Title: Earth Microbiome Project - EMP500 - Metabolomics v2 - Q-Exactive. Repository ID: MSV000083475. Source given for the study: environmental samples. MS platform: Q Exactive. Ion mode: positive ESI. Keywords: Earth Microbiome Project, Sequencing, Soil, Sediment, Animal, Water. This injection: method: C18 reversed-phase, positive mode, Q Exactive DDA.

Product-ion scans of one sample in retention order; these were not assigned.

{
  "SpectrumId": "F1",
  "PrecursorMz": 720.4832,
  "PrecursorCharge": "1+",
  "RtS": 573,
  "peakList": {"515.3510": 15, "427.1732": 9, "369.2423": 100, "249.9955": 7, "95.9305": 7, "86.8674": 7, "57.0704": 38}
}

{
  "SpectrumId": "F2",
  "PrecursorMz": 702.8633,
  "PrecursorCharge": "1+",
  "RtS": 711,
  "peakList": {"362.9264": 13, "294.9399": 5, "226.9515": 100, "158.9641": 57, "90.9766": 47}
}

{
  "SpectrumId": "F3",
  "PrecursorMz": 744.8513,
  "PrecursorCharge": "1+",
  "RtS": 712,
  "peakList": {"440.7053": 3, "404.9158": 5, "336.9280": 24, "226.9515": 5, "200.9522": 100, "158.9642": 4, "90.9766": 6, "64.9778": 46}
}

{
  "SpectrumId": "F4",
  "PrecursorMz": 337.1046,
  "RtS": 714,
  "peakList": {"337.1050": 22, "200.9523": 16, "64.9778": 100}
}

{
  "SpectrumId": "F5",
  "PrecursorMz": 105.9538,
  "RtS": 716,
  "peakList": {"99.0033": 9, "97.0077": 100, "78.9972": 13, "64.9276": 62}
}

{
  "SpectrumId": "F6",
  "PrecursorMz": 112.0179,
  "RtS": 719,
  "peakList": {"106.9629": 18, "98.0072": 49, "89.0020": 100, "88.9524": 57, "88.0043": 7, "70.9421": 79}
}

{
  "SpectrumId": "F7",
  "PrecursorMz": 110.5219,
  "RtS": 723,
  "peakList": {"97.0095": 6, "96.0093": 6, "90.9477": 5, "88.0042": 17, "87.0041": 100, "77.9989": 16, "72.9374": 4}
}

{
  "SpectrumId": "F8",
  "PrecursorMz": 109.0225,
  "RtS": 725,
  "peakList": {"103.9560": 4, "95.0117": 5, "86.0065": 54, "85.9455": 5, "77.0013": 6, "72.9374": 3, "68.9430": 3, "67.9352": 100}
}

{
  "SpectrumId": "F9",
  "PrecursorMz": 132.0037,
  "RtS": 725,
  "peakList": {"122.0192": 51, "121.9661": 24, "115.9640": 8, "113.9637": 70, "108.9583": 24, "99.0033": 25, "98.0072": 9, "97.0095": 26, "90.9477": 80, "90.9032": 21, "89.0020": 19, "88.0043": 42, "73.0286": 4, "72.9374": 100, "62.9295": 31}
}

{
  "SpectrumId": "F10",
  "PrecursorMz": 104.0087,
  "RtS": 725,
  "peakList": {"99.0032": 7, "97.0076": 100, "78.9972": 13, "62.9295": 47, "60.9869": 5}
}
